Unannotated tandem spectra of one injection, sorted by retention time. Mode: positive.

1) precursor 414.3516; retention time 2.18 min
mz, norm. int.
414.354, 1.00
399.249, 0.05
392.752, 0.14
376.177, 0.08
376.031, 0.09
372.156, 0.06
331.176, 0.05
326.267, 0.12
307.251, 0.08
280.236, 0.06
253.108, 0.08
218.118, 0.08
210.183, 0.09
179.182, 0.17
151.071, 0.10
123.113, 0.10
123.040, 0.12
111.081, 0.07

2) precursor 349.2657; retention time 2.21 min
mz, norm. int.
331.214, 1.00
321.199, 0.37
320.266, 0.14
313.200, 0.13
283.055, 0.15
264.009, 0.22
207.133, 0.30
195.057, 0.96
181.104, 0.63
165.129, 0.80

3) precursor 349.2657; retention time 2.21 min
mz, norm. int.
349.266, 1.00
333.274, 0.13
333.196, 0.21
332.257, 0.06
332.181, 0.06
313.220, 0.05
305.252, 0.08
290.238, 0.08
258.118, 0.14
248.076, 0.08
244.100, 0.05
222.130, 0.12
199.143, 0.07
137.095, 0.11
136.176, 0.01
113.097, 0.07
88.071, 0.17

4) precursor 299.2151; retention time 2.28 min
mz, norm. int.
299.216, 1.00
284.284, 0.05
283.290, 0.03
282.285, 0.06
213.133, 0.04
104.069, 0.08
93.068, 0.04

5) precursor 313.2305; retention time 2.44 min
mz, norm. int.
282.279, 0.77
268.164, 0.68
217.157, 0.81
205.091, 0.46
177.104, 0.45
166.047, 1.00
163.082, 0.19
116.076, 0.37
56.057, 0.66

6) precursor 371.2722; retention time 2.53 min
mz, norm. int.
355.083, 1.00

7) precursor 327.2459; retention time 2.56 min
mz, norm. int.
325.694, 0.13
214.237, 0.37
212.266, 0.13
174.198, 0.30
160.113, 0.61
143.126, 1.00

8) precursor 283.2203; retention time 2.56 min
mz, norm. int.
267.227, 0.26
267.140, 0.15
177.132, 0.92
133.106, 0.57
127.091, 1.00
57.088, 0.26

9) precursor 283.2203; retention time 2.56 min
mz, norm. int.
268.330, 0.29
123.138, 0.38
89.075, 0.91
58.083, 0.68
57.088, 1.00
57.049, 0.99

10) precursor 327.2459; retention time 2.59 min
mz, norm. int.
327.249, 1.00
325.310, 0.02
311.307, 0.05
310.310, 0.04
294.272, 0.03
256.257, 0.02
248.203, 0.01
230.252, 0.01
217.163, 0.01
188.099, 0.04
137.089, 0.05
133.094, 0.02
50.907, 0.01

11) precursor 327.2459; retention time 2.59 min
mz, norm. int.
327.249, 1.00
312.314, 0.04
310.308, 0.25
282.309, 0.07
241.108, 0.03
231.256, 0.02
230.256, 0.03
217.105, 0.05
203.101, 0.03
177.104, 0.02
176.038, 0.03
175.145, 0.06
149.131, 0.03
102.089, 0.03
89.065, 0.05
72.078, 0.10
69.066, 0.08
58.064, 0.06

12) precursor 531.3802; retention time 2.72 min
mz, norm. int.
513.346, 0.78
428.170, 0.38
296.299, 0.70
227.086, 0.63
215.175, 0.45
103.056, 0.63
97.100, 0.37
82.942, 0.86
71.083, 1.00

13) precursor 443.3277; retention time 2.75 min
mz, norm. int.
443.332, 1.00
432.093, 0.01
431.077, 0.05
430.099, 0.11
429.251, 0.02
429.159, 0.01
429.087, 0.26
399.331, 0.03
372.246, 0.03
343.031, 0.02
342.013, 0.07
341.018, 0.26
304.211, 0.02
289.209, 0.02
220.093, 0.02
174.935, 0.02
147.062, 0.05
73.050, 0.05

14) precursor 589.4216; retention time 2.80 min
mz, norm. int.
589.429, 1.00
574.291, 0.08
457.247, 0.11
383.172, 0.06
312.167, 0.09
282.320, 0.06
267.259, 0.07
257.110, 0.07
255.174, 0.09
199.174, 0.12
194.139, 0.11
187.070, 0.12
138.075, 0.08
137.134, 0.13
136.120, 0.08
109.105, 0.12
95.081, 0.08
85.098, 0.07

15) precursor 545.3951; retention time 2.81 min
mz, norm. int.
545.401, 1.00
539.932, 0.01
530.488, 0.01
451.312, 0.01
447.347, 0.01
409.275, 0.02
336.152, 0.01
323.190, 0.01
255.108, 0.01
227.211, 0.03
227.129, 0.02
210.183, 0.03
194.076, 0.01
140.068, 0.01
121.100, 0.01
89.056, 0.01
85.097, 0.01
69.068, 0.01

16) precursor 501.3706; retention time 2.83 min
mz, norm. int.
501.374, 1.00
499.349, 0.01
431.369, 0.01
415.289, 0.02
362.343, 0.01
349.027, 0.03
285.146, 0.01
252.163, 0.01
222.145, 0.08
90.087, 0.01
89.056, 0.03

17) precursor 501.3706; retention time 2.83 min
mz, norm. int.
501.370, 1.00
483.794, 0.02
458.309, 0.03
371.183, 0.05
312.286, 0.07
284.261, 0.11
228.200, 0.06
222.138, 0.10
103.039, 0.03

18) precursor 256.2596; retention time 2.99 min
mz, norm. int.
256.260, 1.00
107.083, 0.72
88.076, 0.20
71.083, 0.08

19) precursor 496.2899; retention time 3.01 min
mz, norm. int.
496.296, 1.00
144.860, 0.02

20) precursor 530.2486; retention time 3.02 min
mz, norm. int.
530.253, 1.00
526.990, 0.01

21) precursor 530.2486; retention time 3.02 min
mz, norm. int.
496.168, 0.50
252.189, 0.16
250.179, 0.44
248.154, 1.00

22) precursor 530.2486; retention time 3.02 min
mz, norm. int.
530.244, 1.00
328.023, 0.31
309.173, 0.36

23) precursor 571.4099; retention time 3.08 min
mz, norm. int.
571.416, 1.00
554.437, 0.06
529.339, 0.16
405.295, 0.21
292.179, 0.08
282.290, 0.12
103.031, 0.07

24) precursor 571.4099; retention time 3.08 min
mz, norm. int.
571.417, 0.45
484.473, 0.22
445.134, 0.32
439.281, 0.09
404.276, 0.63
348.160, 0.43
315.277, 0.53
307.131, 0.46
300.281, 0.34
268.217, 0.12
212.155, 0.56
152.082, 1.00
89.077, 0.93

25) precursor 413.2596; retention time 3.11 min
mz, norm. int.
377.229, 0.47
311.292, 0.09
303.147, 0.45
302.132, 0.25
301.140, 1.00
245.186, 0.44
171.004, 0.25
87.047, 0.20

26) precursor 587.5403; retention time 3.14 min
mz, norm. int.
587.549, 1.00
573.380, 0.01
510.920, 0.01
488.384, 0.01
109.100, 0.02
109.078, 0.01

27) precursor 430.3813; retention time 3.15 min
mz, norm. int.
430.386, 0.55
377.185, 0.12
321.121, 0.12
313.298, 0.07
312.296, 0.21
311.293, 1.00
158.965, 0.05
57.069, 0.10

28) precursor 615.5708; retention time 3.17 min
mz, norm. int.
615.580, 1.00
613.639, 0.01
612.144, 0.01
595.919, 0.01
575.509, 0.01
405.331, 0.01
376.251, 0.01
337.201, 0.01
303.102, 0.01
286.155, 0.02
266.160, 0.01
227.041, 0.01

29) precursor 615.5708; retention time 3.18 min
mz, norm. int.
615.578, 1.00
509.383, 0.01
475.661, 0.01
420.804, 0.01
406.402, 0.01
377.284, 0.01
376.264, 0.01
337.192, 0.01
327.297, 0.01
326.316, 0.01
311.292, 0.01
308.298, 0.01
289.162, 0.01
231.097, 0.02
224.152, 0.01
150.051, 0.03
87.042, 0.01
57.035, 0.01

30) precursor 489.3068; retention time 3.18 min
mz, norm. int.
489.305, 1.00
471.397, 0.12
437.963, 0.10
433.258, 0.09
409.322, 0.13
361.271, 0.08
333.273, 0.04
311.291, 0.12
282.203, 0.24
276.784, 0.06
256.263, 0.16
236.123, 0.18
189.019, 0.07
150.045, 0.16
149.045, 0.22
133.008, 0.15
126.055, 0.17
71.086, 0.44

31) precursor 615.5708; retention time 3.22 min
mz, norm. int.
615.576, 1.00
613.186, 0.01
598.500, 0.01
481.341, 0.01
457.134, 0.01
448.980, 0.01
323.199, 0.01
300.276, 0.01

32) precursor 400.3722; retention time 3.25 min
mz, norm. int.
400.377, 1.00
366.382, 0.02
313.298, 0.01
312.297, 0.02
311.332, 0.01
311.294, 0.14
97.929, 0.01
97.102, 0.01
90.092, 0.01
71.084, 0.03

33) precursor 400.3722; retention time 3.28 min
mz, norm. int.
315.114, 0.06
312.297, 0.29
311.747, 0.05
311.294, 1.00
265.968, 0.06
226.946, 0.06
129.983, 0.11

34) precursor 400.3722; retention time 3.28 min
mz, norm. int.
400.377, 0.50
312.296, 0.21
311.295, 1.00

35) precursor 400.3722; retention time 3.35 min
mz, norm. int.
329.264, 0.05
328.273, 0.09
312.291, 0.33
311.290, 1.00
299.766, 0.14
265.952, 0.11
81.032, 0.10

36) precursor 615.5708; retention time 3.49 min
mz, norm. int.
615.577, 1.00
613.125, 0.01
570.186, 0.01
529.376, 0.01
453.340, 0.01
376.250, 0.02
359.102, 0.01
242.278, 0.01
231.102, 0.01
230.092, 0.01
156.103, 0.01
87.044, 0.01

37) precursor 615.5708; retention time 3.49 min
mz, norm. int.
615.580, 1.00
542.492, 0.01
355.361, 0.03
345.184, 0.01
338.348, 0.01
312.321, 0.01
308.290, 0.02
307.242, 0.02
293.198, 0.03
248.127, 0.03
213.235, 0.03
212.244, 0.02
174.026, 0.01
161.129, 0.02
113.096, 0.03
93.072, 0.01
79.052, 0.01
67.052, 0.02

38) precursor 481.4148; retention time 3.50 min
mz, norm. int.
448.461, 0.14
443.802, 0.31
376.089, 0.44
242.241, 1.00
212.246, 0.32

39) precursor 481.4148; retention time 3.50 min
mz, norm. int.
481.416, 0.92
448.446, 0.37
428.383, 0.25
395.347, 0.52
369.121, 0.37
345.278, 0.14
281.250, 0.60
272.116, 0.09
241.740, 0.21
241.230, 0.29
240.249, 0.30
240.231, 0.40
230.010, 0.18
212.235, 1.00
168.080, 0.24
149.027, 0.56
85.097, 0.26
77.003, 0.45

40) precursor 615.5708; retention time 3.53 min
mz, norm. int.
615.579, 1.00
580.526, 0.02
573.348, 0.02
571.470, 0.02
561.628, 0.01
376.251, 0.03
338.336, 0.03
310.302, 0.01
252.050, 0.02
221.116, 0.02
212.239, 0.06
174.028, 0.03
151.036, 0.03
88.078, 0.03
87.047, 0.05
75.047, 0.02
71.087, 0.04
70.071, 0.02

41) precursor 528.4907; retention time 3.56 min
mz, norm. int.
528.498, 1.00
513.378, 0.01
510.456, 0.01
474.658, 0.01
441.422, 0.01
325.941, 0.01
284.261, 0.05
283.263, 0.20
195.119, 0.01
104.068, 0.01
85.099, 0.02

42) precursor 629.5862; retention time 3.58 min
mz, norm. int.
629.594, 1.00
586.548, 0.03
585.528, 0.03
531.397, 0.01
475.306, 0.02
474.312, 0.05
419.255, 0.01
418.256, 0.02
394.434, 0.02
321.234, 0.01
306.268, 0.02
282.274, 0.01
277.175, 0.01
253.267, 0.01
243.066, 0.02
113.094, 0.01
88.073, 0.01
71.085, 0.03

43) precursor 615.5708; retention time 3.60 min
mz, norm. int.
615.579, 1.00
580.450, 0.01
555.381, 0.01
463.297, 0.01
376.256, 0.01
336.328, 0.01
332.188, 0.01
331.180, 0.01
309.276, 0.02
295.255, 0.01
253.140, 0.01
247.233, 0.01
242.280, 0.01
231.207, 0.01
231.054, 0.01
229.223, 0.01
85.107, 0.01

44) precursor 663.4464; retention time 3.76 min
mz, norm. int.
608.383, 0.04
552.328, 0.06
551.325, 0.18
497.272, 0.08
496.268, 0.38
495.266, 1.00
441.201, 0.05
440.203, 0.13
439.200, 0.59
383.138, 0.21
327.078, 0.06
57.069, 0.14

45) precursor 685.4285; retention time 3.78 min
mz, norm. int.
685.437, 1.00

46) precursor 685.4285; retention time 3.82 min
mz, norm. int.
685.435, 1.00
86.066, 0.01

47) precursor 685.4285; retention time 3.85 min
mz, norm. int.
685.436, 1.00
605.503, 0.01

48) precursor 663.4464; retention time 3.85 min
mz, norm. int.
607.379, 0.04
552.323, 0.20
551.330, 0.23
497.267, 0.09
496.267, 0.46
495.265, 1.00
440.209, 0.22
439.201, 0.57
384.145, 0.08
383.140, 0.22
327.079, 0.10
307.104, 0.05
161.125, 0.06
58.072, 0.08
57.069, 0.42

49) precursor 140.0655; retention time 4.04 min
mz, norm. int.
140.067, 1.00
124.070, 0.11
113.963, 0.06
112.884, 0.06
112.091, 0.04
98.965, 0.04
98.928, 0.03
97.080, 0.12
96.922, 0.07
96.079, 0.43
85.931, 0.05
85.074, 0.08
83.939, 0.04
57.932, 0.14

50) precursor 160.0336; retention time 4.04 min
mz, norm. int.
160.035, 0.78
157.857, 0.05
134.867, 0.09
117.048, 0.15
116.895, 0.15
116.872, 0.11
116.047, 1.00
114.865, 0.04
105.056, 0.09
103.039, 0.63
101.064, 0.18
62.927, 0.06
61.081, 0.15
60.080, 0.18
59.047, 0.17

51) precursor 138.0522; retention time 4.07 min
mz, norm. int.
138.055, 1.00
112.085, 0.05
109.944, 0.07
96.077, 0.14
94.064, 0.05
83.938, 0.05
82.942, 0.04
81.937, 0.89
78.034, 0.04
72.937, 0.12
55.933, 0.04

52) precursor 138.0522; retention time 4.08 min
mz, norm. int.
94.064, 0.09
92.051, 0.08
81.936, 0.28
79.041, 0.13
78.033, 0.15
72.937, 0.08
67.043, 0.05
66.043, 0.10
65.039, 0.29
57.934, 0.07
55.934, 1.00
53.038, 0.12
52.030, 0.07

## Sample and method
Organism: Antarctic bacteria
Mass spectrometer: Agilent QTOF
Sample: treatment: untreated control; medium: IMA
Study: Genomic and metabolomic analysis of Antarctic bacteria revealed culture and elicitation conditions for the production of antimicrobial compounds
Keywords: Metabolome, Antarctic, Bacteria
